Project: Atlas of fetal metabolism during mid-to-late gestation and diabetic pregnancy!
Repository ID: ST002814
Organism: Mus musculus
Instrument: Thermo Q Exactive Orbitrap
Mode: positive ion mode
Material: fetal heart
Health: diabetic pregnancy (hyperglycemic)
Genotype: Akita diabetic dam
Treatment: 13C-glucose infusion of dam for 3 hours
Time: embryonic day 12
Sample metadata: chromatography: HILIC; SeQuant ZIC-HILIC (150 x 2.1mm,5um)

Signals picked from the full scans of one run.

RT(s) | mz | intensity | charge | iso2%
299 | 136.0422 | 6.2e4 | - | -
299 | 248.1061 | 4.8e4 | - | -
299 | 263.1590 | 4.2e4 | - | -
299 | 248.0450 | 3.8e4 | - | -
299 | 248.1883 | 3.3e4 | - | -
299 | 169.1329 | 2.0e4 | - | -
299 | 236.1119 | 1.9e4 | - | -
302 | 118.1036 | 1.4e5 | - | -
302 | 118.0683 | 1.2e5 | - | -
302 | 212.0822 | 1.1e5 | - | -
302 | 176.1276 | 1.1e5 | - | -
302 | 118.0960 | 6.7e4 | - | -
302 | 212.0732 | 3.7e4 | - | -
302 | 184.0634 | 3.7e4 | - | -
302 | 409.1352 | 2.7e4 | - | -
302 | 106.0499 | 2.6e4 | - | -
305 | 118.1209 | 1.5e5 | - | -
305 | 205.0813 | 1.2e5 | - | -
305 | 146.0596 | 1.2e5 | - | -
305 | 382.1989 | 6.7e4 | - | -
305 | 144.0803 | 6.0e4 | - | -
305 | 134.1218 | 6.0e4 | - | -
305 | 543.2326 | 5.4e4 | - | -
305 | 212.0796 | 4.8e4 | - | -
305 | 410.1220 | 4.7e4 | - | -
305 | 159.0912 | 4.6e4 | - | -
305 | 251.1954 | 4.4e4 | - | -
305 | 212.1154 | 3.2e4 | - | -
305 | 184.0600 | 2.9e4 | - | -
305 | 420.1955 | 2.8e4 | - | -
305 | 230.1491 | 2.8e4 | - | -
305 | 512.0975 | 2.8e4 | - | -
305 | 186.0756 | 2.7e4 | - | -
305 | 248.1118 | 2.6e4 | - | -
305 | 166.0970 | 2.6e4 | - | -
305 | 235.1169 | 2.1e4 | - | -
305 | 205.0641 | 2.0e4 | - | -
305 | 74.0969 | 1.6e4 | - | -
308 | 445.0593 | 1.7e5 | - | -
308 | 261.0835 | 1.3e5 | - | -
308 | 194.0477 | 9.6e4 | - | -
308 | 261.1434 | 9.3e4 | - | -
308 | 390.1313 | 7.5e4 | - | -
308 | 201.0397 | 7.0e4 | - | -
308 | 838.2010 | 6.2e4 | 1 | -
308 | 162.1119 | 6.0e4 | - | -
308 | 667.0854 | 5.5e4 | - | -
308 | 336.0864 | 5.1e4 | - | -
308 | 184.0711 | 4.8e4 | - | -
308 | 312.0941 | 4.7e4 | - | -
308 | 613.1708 | 4.5e4 | - | -
308 | 469.1305 | 4.4e4 | - | -
308 | 540.1758 | 4.2e4 | - | -
308 | 418.1622 | 4.2e4 | - | -
308 | 366.1298 | 3.9e4 | - | -
308 | 491.1128 | 3.7e4 | - | -
308 | 605.1844 | 3.2e4 | - | -
308 | 515.2016 | 3.2e4 | - | -
308 | 483.1174 | 3.0e4 | - | -
308 | 174.1483 | 2.9e4 | - | -
308 | 244.1170 | 2.6e4 | - | -
308 | 509.0404 | 2.6e4 | - | -
308 | 185.0551 | 2.5e4 | - | -
308 | 856.1899 | 2.5e4 | - | -
308 | 310.1481 | 2.0e4 | - | -
311 | 816.2187 | 1.8e5 | 1 | 16
311 | 157.0603 | 1.7e5 | - | -
311 | 412.1385 | 1.6e5 | - | -
311 | 134.1342 | 1.1e5 | - | -
311 | 400.2427 | 1.1e5 | - | -
311 | 201.1287 | 9.2e4 | - | -
311 | 201.0235 | 7.7e4 | - | -
311 | 134.0770 | 6.1e4 | - | -
311 | 532.1903 | 6.1e4 | - | -
311 | 328.2039 | 5.6e4 | - | -
311 | 201.0133 | 4.8e4 | - | -
311 | 295.1278 | 4.8e4 | - | -
311 | 212.0528 | 4.6e4 | - | -
311 | 134.0983 | 4.6e4 | - | -
311 | 430.0669 | 4.6e4 | - | -
311 | 382.0915 | 4.4e4 | - | -
311 | 264.0598 | 4.2e4 | - | -
311 | 170.0596 | 4.0e4 | - | -
311 | 134.0957 | 3.9e4 | - | -
311 | 301.0102 | 3.7e4 | - | -
311 | 461.0329 | 3.7e4 | - | -
311 | 630.1109 | 3.6e4 | - | -
311 | 639.0881 | 3.4e4 | - | -
311 | 867.1279 | 2.9e4 | - | -
311 | 469.0483 | 2.5e4 | - | -
311 | 861.1123 | 2.3e4 | - | -
311 | 173.0804 | 2.2e4 | - | -
311 | 354.2835 | 2.2e4 | - | -
311 | 215.1019 | 2.2e4 | - | -
311 | 218.0724 | 2.2e4 | - | -
311 | 266.0872 | 2.0e4 | - | -
314 | 160.0599 | 1.9e5 | - | -
314 | 119.0702 | 1.8e5 | - | -
314 | 231.0967 | 1.6e5 | 1 | -
314 | 279.0285 | 1.6e5 | - | -
